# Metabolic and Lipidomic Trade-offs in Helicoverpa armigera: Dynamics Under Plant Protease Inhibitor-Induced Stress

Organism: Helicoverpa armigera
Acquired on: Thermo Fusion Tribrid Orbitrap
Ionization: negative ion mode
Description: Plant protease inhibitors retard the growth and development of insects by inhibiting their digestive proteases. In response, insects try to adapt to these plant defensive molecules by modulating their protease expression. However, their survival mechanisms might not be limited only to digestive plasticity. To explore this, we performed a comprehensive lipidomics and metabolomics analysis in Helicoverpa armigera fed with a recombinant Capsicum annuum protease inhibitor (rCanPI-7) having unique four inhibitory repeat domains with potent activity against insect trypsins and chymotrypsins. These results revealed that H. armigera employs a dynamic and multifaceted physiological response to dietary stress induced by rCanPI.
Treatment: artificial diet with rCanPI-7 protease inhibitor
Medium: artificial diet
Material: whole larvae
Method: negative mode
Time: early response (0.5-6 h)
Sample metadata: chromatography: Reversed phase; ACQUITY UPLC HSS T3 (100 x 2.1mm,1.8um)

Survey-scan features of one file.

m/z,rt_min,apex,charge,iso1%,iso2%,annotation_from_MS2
789.5784,11.04,8.3e5,1,50,10,
764.5248,11.04,2.3e5,1,45,-,PE 38:5; C43H76NO8P [M-H]-
759.5668,11.04,2.2e5,1,38,10,SM 35:2;O2; C40H79N2O6P [M+HCOO]-
740.5655,11.04,1.9e5,1,46,-,
714.5492,11.04,1.3e5,-,-,-,
802.5647,11.10,2.8e7,1,47,13,
870.5491,11.10,1.0e6,-,-,-,
673.5307,11.10,2.5e5,1,43,9,
792.5351,11.10,1.6e5,1,52,-,
702.5097,11.13,9.4e4,1,37,-,
863.5666,11.16,5.5e5,1,44,15,PI 36:1; C45H85O13P [M-H]-
568.4959,11.16,2.8e5,1,34,6,C34H66NO5-
766.5408,11.16,2.4e5,1,42,15,
828.5257,11.16,2.0e5,-,-,-,
802.5116,11.16,1.2e5,1,70,23,
610.5068,11.16,1.0e5,1,37,8,C36H68NO6-
580.4959,11.19,9.4e5,1,35,8,
598.5068,11.19,3.1e5,1,46,8,C35H68NO6-
828.5803,11.22,3.4e7,1,48,13,
826.5716,11.22,7.8e5,-,-,-,
871.5523,11.22,5.1e5,1,30,-,
685.5308,11.22,4.5e5,1,42,8,
819.5543,11.22,1.4e5,-,-,-,
828.5606,11.25,6.9e5,1,16,6,
828.5368,11.25,2.8e5,1,46,14,
703.5415,11.25,2.7e5,1,38,8,
829.5312,11.25,1.3e5,1,31,-,
728.5257,11.28,1.3e6,1,45,11,PE 35:2; C40H76NO8P [M-H]-
828.5468,11.28,4.3e5,1,26,9,
749.5834,11.28,2.3e5,1,44,10,SM 34:0;O2; C39H81N2O6P [M+HCOO]-
896.5650,11.31,1.9e6,1,51,15,
818.5513,11.31,2.6e5,-,-,-,
698.5152,11.34,1.8e5,1,49,-,C39H74NO7P [M-H]-
788.5920,11.34,1.8e5,1,37,-,
964.5531,11.37,2.0e5,1,53,18,
938.5365,11.37,1.1e5,1,47,-,
854.5926,11.40,4.9e5,1,51,14,PC 38:4; C46H84NO8P [M+HCOO]-
748.5295,11.40,1.8e5,1,45,-,
570.5118,11.40,1.0e5,1,38,8,
790.5631,11.43,3.2e5,1,43,9,
600.5223,11.43,2.1e5,1,39,8,C35H70NO6-
754.5399,11.43,1.3e5,-,-,-,PE 37:3; C42H78NO8P [M-H]-
716.5259,11.46,8.5e6,1,42,10,PE 34:1; C39H76NO8P [M-H]-
742.5392,11.46,6.1e6,-,-,-,
784.5130,11.46,6.5e5,1,44,-,
788.5463,11.46,1.8e5,1,45,-,
852.5000,11.46,1.1e5,1,40,-,
791.5936,11.49,1.1e6,1,44,-,
761.5826,11.49,6.2e5,1,45,-,
1183.7214,11.49,2.6e5,1,67,-,
612.5219,11.49,2.0e5,1,36,9,C36H70NO6-
783.5589,11.49,1.7e5,1,52,17,
859.5808,11.49,9.6e4,1,43,-,
582.5116,11.52,4.7e6,1,39,8,C35H68NO5-
724.5301,11.52,3.6e6,1,45,-,C41H75NO7P-
687.5461,11.52,3.1e6,1,42,10,
624.5221,11.52,1.0e6,1,39,9,C37H70NO6-
750.5435,11.52,6.1e5,1,48,9,C43H77NO7P-
772.5965,11.52,3.4e5,-,-,-,C43H82NO10-
792.5170,11.52,2.4e5,1,42,-,
755.5304,11.52,1.4e5,1,43,13,
594.5113,11.52,1.3e5,1,40,9,
790.6053,11.52,1.2e5,-,-,-,
773.5825,11.55,4.7e6,1,46,-,
841.5691,11.55,3.5e5,1,48,-,C43H83N2NaO10P-
803.5910,11.55,2.4e5,1,58,-,
776.5911,11.55,9.6e4,1,14,-,
742.5425,11.61,3.8e7,1,44,12,
743.5016,11.61,1.2e5,1,23,-,
768.5560,11.64,1.4e6,1,49,11,PE 38:3; C43H80NO8P [M-H]-
559.4739,11.64,3.5e5,1,39,6,C36H63O4-
599.5010,11.64,1.8e5,1,46,-,
533.4583,11.64,1.0e5,1,40,-,
810.5273,11.67,2.3e6,1,45,13,
816.5767,11.67,1.7e6,1,50,14,PC 35:2; C43H82NO8P [M+HCOO]-
572.4824,11.67,4.7e5,1,38,31,
814.6058,11.67,3.6e5,1,47,16,
794.5329,11.67,2.0e5,1,53,-,
614.4931,11.67,1.8e5,1,42,38,
712.5298,11.67,1.6e5,1,33,-,C40H76NO7P [M-H]-
742.5807,11.67,1.5e5,1,19,-,
729.5569,11.67,1.3e5,-,-,-,
878.5152,11.70,2.6e5,1,48,16,
574.4982,11.70,2.4e5,1,37,28,
667.4623,11.70,2.0e5,1,39,-,
884.5642,11.70,1.2e5,-,-,-,C45H84NNaO12P-
584.5270,11.73,8.2e5,1,40,8,
793.6096,11.73,2.6e5,1,42,15,
689.5622,11.73,2.3e5,1,51,10,
842.5924,11.73,1.2e5,1,46,-,
730.5410,11.76,4.4e5,1,47,12,PE 35:1; C40H78NO8P [M-H]-
581.5269,11.76,2.0e5,1,35,7,
804.5781,11.79,1.6e7,1,47,13,
872.5642,11.79,1.2e6,1,49,12,
778.5601,11.79,4.8e5,1,44,12,
940.5521,11.79,1.9e5,1,49,14,
794.5501,11.79,1.5e5,1,48,-,
1185.7360,11.82,5.2e5,1,69,28,
596.5268,11.82,3.9e5,1,40,9,C36H70NO5-
701.5613,11.82,1.5e5,1,43,16,
738.5467,11.82,1.1e5,1,60,-,
626.5374,11.85,1.0e6,1,40,8,C37H72NO6-
817.6085,11.85,6.6e5,1,51,-,
638.5374,11.85,2.7e5,1,35,8,C38H72NO6-
700.5300,11.85,1.5e5,1,45,-,
775.5989,11.87,1.2e7,1,46,12,C42H84N2O8P-
608.5268,11.87,1.6e6,1,40,9,
843.5839,11.87,9.1e5,1,49,12,C43H85N2NaO10P-
816.6220,11.87,1.5e5,-,-,-,
806.6079,11.87,1.4e5,-,-,-,
911.5728,11.87,1.2e5,1,45,15,
765.5700,11.87,1.2e5,1,47,28,
731.5707,11.87,9.8e4,1,44,-,
756.5558,11.90,4.3e5,1,45,11,PE 37:2; C42H80NO8P [M-H]-
729.5522,11.93,2.0e5,-,-,-,
830.5940,11.96,2.0e7,1,49,13,PC 36:2; C44H84NO8P [M+HCOO]-
726.5466,11.96,1.0e7,1,44,-,C41H78NO7P [M-H]-
856.6076,11.96,8.3e5,1,53,14,PC 38:3; C46H86NO8P [M+HCOO]-
794.5327,11.96,5.8e5,1,47,-,
820.5658,11.96,2.2e5,1,47,-,
787.5977,11.96,1.5e5,1,49,18,SM 37:2;O2; C42H83N2O6P [M+HCOO]-
830.5769,11.99,3.8e5,-,-,-,
301.1662,11.99,1.3e5,1,15,-,
727.4120,11.99,1.2e5,1,61,22,
773.4185,12.02,1.4e5,-,-,-,
598.5429,12.05,2.0e5,1,40,7,
744.5557,12.14,5.3e6,1,44,11,
728.5590,12.14,4.6e6,1,41,9,PE O-36:2; C41H80NO7P [M-H]-
898.5797,12.14,1.5e6,1,52,15,C46H86NNaO12P-
752.5603,12.14,1.3e6,1,45,-,
652.5530,12.14,9.2e5,1,45,9,C39H74NO6-
628.5530,12.14,7.6e5,1,41,10,C37H74NO6-
640.5528,12.14,5.2e5,1,37,8,C38H74NO6-
812.5436,12.14,4.2e5,1,43,13,
796.5488,12.14,3.2e5,-,-,-,
423.4211,12.14,1.1e5,1,28,-,
818.6377,12.14,1.1e5,1,42,-,
610.5427,12.17,8.9e6,1,41,9,C37H72NO5-
715.5771,12.17,2.4e5,1,45,12,
622.5420,12.17,1.3e5,1,42,7,C38H72NO5-
770.5715,12.20,1.2e6,1,48,11,PE 38:2; C43H82NO8P [M-H]-
777.6129,12.23,7.9e5,1,43,11,SM 36:0;O2; C41H85N2O6P [M+HCOO]-
819.6241,12.26,1.0e6,1,48,-,
740.5602,12.26,4.8e5,1,55,-,
600.5136,12.26,3.1e5,1,40,27,
966.5671,12.26,2.4e5,1,55,-,
842.6358,12.26,1.6e5,1,52,-,C47H88NO11-
887.6110,12.26,1.3e5,-,-,-,
838.5569,12.26,1.2e5,1,45,13,
818.5926,12.29,7.3e5,1,44,12,
758.5707,12.35,1.9e5,1,54,-,PE 37:1; C42H82NO8P [M-H]-
612.5564,12.38,2.0e6,1,38,7,
742.5763,12.38,2.8e5,1,45,8,
789.6131,12.41,9.2e5,1,47,-,SM 37:1;O2; C42H85N2O6P [M+HCOO]-
642.5683,12.41,3.7e5,1,39,10,C38H76NO6-
609.5582,12.41,3.2e5,1,23,5,
698.5944,12.41,2.2e5,-,-,-,C41H80NO7-
644.5393,12.41,1.5e5,1,37,26,
864.5349,12.41,1.0e5,1,48,-,
654.5681,12.44,1.6e6,1,44,9,C39H76NO6-
624.5574,12.44,8.9e5,1,42,9,C38H74NO5-
801.6130,12.44,8.5e5,1,47,-,C43H85N2O6P [M+HCOO]-
636.5575,12.44,7.7e5,1,43,8,C39H74NO5-
666.5681,12.44,5.4e5,1,41,10,C40H76NO6-
831.6202,12.44,2.1e5,1,63,-,
797.5513,12.44,1.6e5,-,-,-,
869.6002,12.44,1.3e5,1,44,-,C45H87N2NaO10P-
826.5615,12.44,1.1e5,-,-,-,
730.5757,12.53,9.6e5,1,44,10,
798.5634,12.53,1.3e5,1,41,-,C42H82NNaO9P-
754.5768,12.56,6.7e6,1,47,-,C43H81NO7P-
822.5634,12.56,1.0e6,1,48,-,
844.6070,12.56,3.8e5,1,50,14,PC 37:2; C45H86NO8P [M+HCOO]-
890.5498,12.56,2.8e5,1,58,-,
821.6398,12.56,2.5e5,1,51,15,
958.5372,12.56,1.1e5,1,56,-,
756.5900,12.67,4.0e6,1,43,11,C43H83NO7P-
656.5837,12.67,1.1e6,1,41,10,C39H78NO6-
680.5837,12.67,7.3e5,1,44,8,C41H78NO6-
824.5794,12.67,5.9e5,1,48,-,
668.5838,12.67,5.6e5,1,44,10,C40H78NO6-
772.5863,12.67,4.2e5,1,45,-,
626.5735,12.67,3.6e5,1,40,9,C38H76NO5-
833.6346,12.67,2.3e5,1,59,-,
892.5663,12.67,1.9e5,1,43,-,
712.6101,12.67,1.4e5,1,40,12,C42H82NO7-
791.6291,12.67,1.3e5,1,45,13,
957.7401,12.67,1.1e5,1,63,-,
646.5550,12.67,9.8e4,-,-,-,
806.5919,12.70,4.4e5,1,48,12,
638.5733,12.73,2.0e6,1,42,10,
832.6074,12.76,5.7e6,1,47,13,
798.6024,12.76,1.6e5,1,47,17,PE 40:2; C45H86NO8P [M-H]-
628.5441,12.76,1.2e5,1,46,30,
900.5945,12.79,1.0e6,1,49,15,
845.6381,12.79,3.8e5,1,52,-,
968.5819,12.79,3.0e5,1,54,19,
816.6129,12.82,2.2e5,1,50,15,C44H86NO7P [M+HCOO]-
1036.5696,12.82,1.2e5,1,52,17,
803.6288,12.85,2.2e6,1,50,-,SM 38:1;O2; C43H87N2O6P [M+HCOO]-
871.6155,12.85,4.1e5,1,47,-,C45H89N2NaO10P-
939.6031,12.85,1.7e5,1,46,-,
640.5887,12.88,1.0e6,1,42,10,C39H78NO5-
670.5995,12.88,3.7e5,1,45,11,C40H80NO6-
749.5881,12.88,3.6e5,1,65,21,
884.6385,12.88,1.1e5,1,56,-,PC 40:3; C48H90NO8P [M+HCOO]-
682.5992,12.91,8.2e5,1,45,9,C41H80NO6-
726.6255,12.91,5.2e5,1,48,11,C43H84NO7-
672.5705,12.91,1.0e5,1,45,29,
652.5886,12.94,2.3e5,1,46,11,
664.5887,12.94,1.9e5,1,44,8,C41H78NO5-
637.5888,12.94,1.1e5,1,37,-,
933.7398,12.97,1.1e5,1,57,-,
858.6225,13.00,1.1e6,1,52,15,PC 38:2; C46H88NO8P [M+HCOO]-
959.7551,13.00,2.3e5,1,62,-,
926.6101,13.00,2.0e5,1,53,18,C48H90NNaO12P-
758.6068,13.03,4.8e5,1,46,12,
782.6066,13.03,2.0e5,1,51,-,
805.6399,13.09,3.3e5,1,47,13,SM 38:0;O2; C43H89N2O6P [M+HCOO]-
684.6146,13.12,5.9e5,1,48,10,C41H82NO6-
847.6539,13.12,3.1e5,1,50,-,
654.6042,13.12,2.0e5,1,46,10,C40H80NO5-
495.4779,13.12,1.4e5,1,31,-,
728.6413,13.12,1.2e5,1,50,11,
710.6303,13.12,1.1e5,1,52,13,C43H84NO6-
674.5857,13.15,1.1e5,1,43,32,
666.6040,13.18,3.9e5,1,43,11,C41H80NO5-
817.6436,13.24,1.8e5,1,51,-,SM 39:1;O2; C44H89N2O6P [M+HCOO]-
846.6223,13.24,1.1e5,1,52,16,
668.6196,13.34,3.1e5,1,46,13,C41H82NO5-
961.7704,13.34,9.9e4,1,63,24,
829.6435,13.37,1.6e5,1,46,-,SM 40:2;O2; C45H89N2O6P [M+HCOO]-
387.1139,13.37,1.0e5,-,-,-,
293.1756,13.40,5.0e5,1,19,-,C17H25O4-
656.8844,13.46,1.7e5,1,12,6,
588.8969,13.49,3.1e5,-,-,-,
724.8718,13.63,1.1e5,-,-,-,
646.8556,13.63,1.0e5,1,12,33,
860.6375,13.72,3.3e5,1,50,15,PC 38:1; C46H90NO8P [M+HCOO]-
831.6589,13.72,1.6e5,1,48,-,
886.6532,14.03,1.5e5,1,59,-,PC 40:2; C48H92NO8P [M+HCOO]-
374.9059,14.18,1.9e5,1,6,34,
238.9313,14.18,9.9e4,-,-,-,
452.9221,14.21,5.6e5,1,8,-,
520.9094,14.21,4.0e5,-,-,-,
442.8933,14.21,2.3e5,1,7,30,
510.8806,14.21,2.0e5,1,10,31,
578.8682,14.21,1.6e5,1,10,-,
384.9348,14.23,5.1e5,-,-,-,
248.9601,14.23,3.1e5,-,-,-,
306.9186,14.23,1.7e5,-,-,-,
975.8055,15.07,1.6e5,1,64,24,
500.8535,16.27,1.6e5,-,-,-,
376.9041,16.27,1.1e5,-,-,-,
306.9195,16.36,2.9e5,-,-,-,
238.9320,16.45,1.5e5,-,-,-,
432.8658,16.45,1.2e5,-,-,-,
442.8947,16.60,4.7e5,-,-,-,
704.8165,16.60,1.5e5,-,-,-,
570.8380,16.63,1.2e5,-,-,-,
638.8256,16.66,1.1e5,-,-,-,
568.8411,16.72,1.7e5,-,-,-,
502.8504,16.87,1.0e5,1,9,-,
772.8041,16.90,1.2e5,-,-,-,
636.8288,17.05,1.7e5,1,14,-,
706.8133,17.08,9.8e4,-,-,-,
374.9070,17.11,3.4e5,-,-,-,
308.9166,17.13,9.5e4,-,-,-,
512.8790,17.19,1.7e5,1,9,-,
510.8822,17.28,5.3e5,1,9,-,
444.8917,17.31,1.6e5,-,-,-,
580.8666,17.40,1.7e5,-,-,-,
648.8543,17.46,1.3e5,1,12,-,
